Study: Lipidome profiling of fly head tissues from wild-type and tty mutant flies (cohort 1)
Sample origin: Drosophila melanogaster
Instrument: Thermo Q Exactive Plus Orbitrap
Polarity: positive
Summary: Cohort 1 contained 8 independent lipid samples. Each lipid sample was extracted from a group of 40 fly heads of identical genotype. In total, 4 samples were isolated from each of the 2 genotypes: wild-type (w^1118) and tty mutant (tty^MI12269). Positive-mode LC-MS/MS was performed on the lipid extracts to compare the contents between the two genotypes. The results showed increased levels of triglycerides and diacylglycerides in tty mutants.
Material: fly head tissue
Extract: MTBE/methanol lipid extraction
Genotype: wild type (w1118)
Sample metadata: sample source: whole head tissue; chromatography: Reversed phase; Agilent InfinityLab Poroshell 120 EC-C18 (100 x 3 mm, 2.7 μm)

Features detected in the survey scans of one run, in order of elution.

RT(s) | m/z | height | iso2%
510 | 419.275 | 1.2e5 | -
510 | 451.335 | 8.9e4 | -
510 | 380.279 | 8.5e4 | -
510 | 644.494 | 8.3e4 | -
510 | 371.327 | 1.8e5 | -
510 | 524.288 | 1.3e5 | -
510 | 324.217 | 1.2e5 | -
510 | 471.271 | 6.8e4 | -
511 | 420.295 | 3.5e5 | -
511 | 325.158 | 1.1e5 | -
511 | 566.246 | 7.5e4 | -
511 | 759.392 | 6.4e4 | -
511 | 459.190 | 6.3e4 | -
511 | 341.305 | 6.2e4 | -
511 | 392.264 | 5.0e5 | -
512 | 330.336 | 1.7e5 | -
512 | 655.326 | 6.8e4 | -
513 | 488.358 | 5.9e5 | -
513 | 544.264 | 2.9e5 | -
513 | 483.419 | 2.1e5 | -
513 | 349.181 | 1.7e5 | -
513 | 661.355 | 8.1e4 | -
513 | 405.249 | 8.1e4 | -
513 | 438.261 | 9.5e4 | -
513 | 460.326 | 7.1e4 | -
513 | 311.221 | 6.4e4 | -
513 | 450.261 | 6.2e4 | -
514 | 339.158 | 3.2e5 | -
514 | 600.468 | 2.3e5 | -
514 | 370.259 | 9.0e4 | 32
514 | 392.291 | 9.0e4 | -
514 | 470.315 | 9.0e4 | -
514 | 371.163 | 8.8e4 | -
514 | 345.228 | 7.7e4 | -
514 | 301.141 | 2.7e5 | -
514 | 386.326 | 1.8e5 | -
514 | 389.111 | 1.7e5 | -
515 | 353.309 | 1.1e5 | -
515 | 371.101 | 8.1e4 | -
515 | 344.225 | 2.6e5 | -
